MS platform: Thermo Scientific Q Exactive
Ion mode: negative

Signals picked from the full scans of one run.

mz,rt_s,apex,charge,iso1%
172.040,178,2.1e5,-,-
868.607,178,1.8e5,1,63
132.900,178,1.8e5,-,-
816.576,178,1.6e5,1,46
864.576,178,1.4e5,1,61
130.957,178,1.4e5,-,-
197.808,178,1.2e5,-,-
241.031,178,1.1e5,-,-
115.004,178,9.5e4,-,-
195.033,178,7.4e4,-,-
175.001,178,6.8e4,-,-
214.988,178,6.6e4,-,-
141.046,178,6.5e4,-,-
311.912,178,5.7e4,-,-
140.872,178,5.0e4,-,-
172.098,178,4.5e4,-,-
226.145,178,4.1e4,-,-
215.083,178,3.9e4,-,-
126.905,179,3.6e5,-,-
150.887,179,1.4e5,-,-
152.884,179,1.3e5,-,-
241.073,179,1.3e5,-,-
242.104,179,7.8e4,-,-
220.971,179,7.3e4,-,-
149.001,179,5.8e4,-,-
270.798,179,5.5e4,-,-
130.015,179,5.5e4,-,-
154.881,179,4.4e4,-,-
162.842,179,2.0e5,-,-
164.839,179,1.9e5,-,-
166.835,179,6.8e4,-,-
164.838,179,6.6e4,-,-
166.836,179,5.5e4,-,-
866.555,179,4.8e4,-,-
250.982,180,3.2e5,-,-
209.934,180,1.7e5,-,-
252.979,180,1.1e5,-,-
76.959,180,7.5e4,-,-
870.586,180,6.7e4,1,52
293.029,180,6.6e4,-,-
268.801,180,6.6e4,-,-
844.607,180,6.0e4,1,58
211.931,180,5.8e4,-,-
194.906,180,2.7e5,-,-
252.884,180,2.4e5,-,-
158.126,180,9.6e4,-,-
842.555,180,7.1e4,1,54
294.931,180,4.7e4,-,-
818.556,180,3.9e4,-,-
232.925,181,2.0e5,-,-
286.912,181,1.9e5,-,-
113.024,181,9.0e4,-,-
296.929,181,4.4e4,-,-
212.929,181,4.2e4,-,-
105.989,182,4.3e5,-,-
142.020,182,1.0e5,-,-
116.972,182,2.1e5,-,-
157.998,182,1.4e5,-,-
189.861,182,9.3e4,-,-
125.036,182,4.3e4,-,-
154.947,183,2.4e5,-,-
254.882,183,2.3e5,-,-
142.917,183,2.0e5,-,-
74.962,183,1.8e5,-,-
156.991,183,1.0e5,-,-
196.994,183,9.7e4,-,-
288.909,183,8.7e4,-,-
122.025,183,4.8e4,-,-
172.958,183,3.6e5,-,-
71.013,183,1.3e5,-,-
113.022,183,1.2e5,-,-
201.025,183,6.7e4,-,-
181.009,183,6.4e4,-,-
100.986,183,6.1e4,-,-
217.003,183,5.7e4,-,-
180.926,183,5.1e4,-,-
313.931,183,4.1e4,-,-
235.954,184,3.2e5,-,-
118.969,184,8.4e4,-,-
94.951,184,7.2e4,-,-
200.889,184,5.2e4,-,-
173.957,184,3.9e4,-,-
166.984,185,1.5e5,-,-
227.087,185,1.1e5,-,-
128.035,185,9.5e4,-,-
94.951,185,7.7e4,-,-
156.965,185,5.1e4,-,-
236.953,185,4.7e4,-,-
174.992,185,4.7e4,-,-
77.015,185,4.2e4,-,-
142.996,185,3.9e4,-,-
71.013,185,1.5e5,-,-
198.892,185,6.3e4,-,-
332.860,185,4.0e4,-,-
138.875,186,1.2e5,-,-
123.902,186,6.6e4,-,-
95.010,186,6.1e4,-,-
191.859,186,5.2e4,-,-
132.057,186,5.0e4,-,-
132.920,186,4.9e4,-,-
